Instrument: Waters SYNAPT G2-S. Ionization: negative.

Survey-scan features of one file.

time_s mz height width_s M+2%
227 462.054 2.0e3 4 -
227 551.073 1.9e3 4 -
227 395.140 1.1e3 6 -
227 493.173 9.2e2 4 -
227 405.177 8.3e2 5 -
227 346.133 8.3e2 18 -
227 131.050 6.4e2 4 -
227 772.113 5.8e2 4 -
227 473.076 5.4e2 6 -
227 475.055 4.6e2 4 -
227 385.150 4.5e2 4 -
227 179.070 4.4e2 4 -
227 380.930 4.0e2 5 -
227 188.011 4.0e2 13 -
228 271.062 4.9e3 5 -
228 175.025 3.7e3 8 -
228 674.152 2.8e3 3 -
228 193.035 2.5e3 5 -
228 253.018 1.9e3 17 -
228 895.197 1.8e3 3 -
228 307.134 1.6e3 7 -
228 285.171 1.3e3 5 -
228 339.991 9.4e2 6 -
228 437.949 7.6e2 6 -
228 171.102 5.7e2 9 -
228 259.028 5.1e2 14 -
228 509.170 4.6e2 6 -
228 367.210 4.5e2 9 -
228 441.176 3.5e2 7 -
228 429.178 3.4e2 8 -
229 567.044 3.3e3 5 -
229 379.214 3.0e3 4 -
229 321.011 2.4e3 25 -
229 547.147 2.2e3 5 -
229 253.120 1.9e3 4 -
229 227.128 6.6e2 3 -
229 415.080 6.2e2 6 -
229 381.158 5.2e2 5 -
229 493.096 4.7e2 6 -
229 160.040 3.3e2 10 -
229 361.187 3.2e2 5 -
229 204.030 3.1e2 19 -
229 110.033 3.1e2 39 -
230 644.176 1.5e3 5 -
230 269.140 8.3e2 5 -
230 425.146 7.2e2 5 -
230 273.171 4.8e2 10 -
230 253.144 3.9e2 8 -
230 245.045 3.3e2 11 -
231 515.088 5.0e3 6 -
231 857.230 3.0e3 5 -
231 439.103 2.3e3 5 -
231 553.042 2.0e3 5 -
231 657.019 9.1e2 5 -
231 447.157 5.9e2 5 -
231 270.135 5.2e2 6 -
233 433.115 5.7e3 5 5
233 245.139 2.5e3 7 -
233 243.124 2.2e3 5 -
233 549.257 1.5e3 6 -
233 531.084 1.3e3 5 -
233 189.114 1.1e3 4 -
233 359.172 8.4e2 6 -
233 291.091 6.9e2 21 -
233 801.300 5.0e2 6 -
233 501.073 4.6e2 5 -
234 380.175 3.7e3 14 8
234 387.204 2.9e3 6 -
234 186.114 2.0e3 7 -
234 447.132 1.0e3 4 -
234 421.162 1.0e3 11 -
234 336.861 5.7e2 10 -
234 287.189 3.6e2 8 -
234 374.208 3.5e2 21 -
234 332.155 3.2e2 22 -
235 401.183 4.3e3 7 -
235 193.035 4.1e3 5 -
235 503.122 2.8e3 5 -
235 481.140 1.3e3 7 -
235 268.119 9.3e2 5 -
235 226.031 4.1e2 31 -
235 379.198 3.6e2 5 -
236 374.090 5.2e3 4 -
236 545.062 1.6e3 5 -
236 322.128 1.4e3 4 -
236 526.235 1.2e3 9 -
236 287.151 8.5e2 5 -
236 488.025 7.4e2 4 -
236 645.203 5.1e2 6 -
236 273.135 3.8e2 7 -
236 494.040 3.4e2 4 -
237 285.182 2.2e3 4 -
237 403.198 9.8e2 5 -
237 325.093 9.4e2 4 -
237 351.013 9.0e2 14 -
237 241.144 8.3e2 7 -
237 567.043 8.1e2 4 -
237 491.085 4.3e2 6 -
237 449.108 3.2e2 10 -
238 251.129 2.1e3 4 -
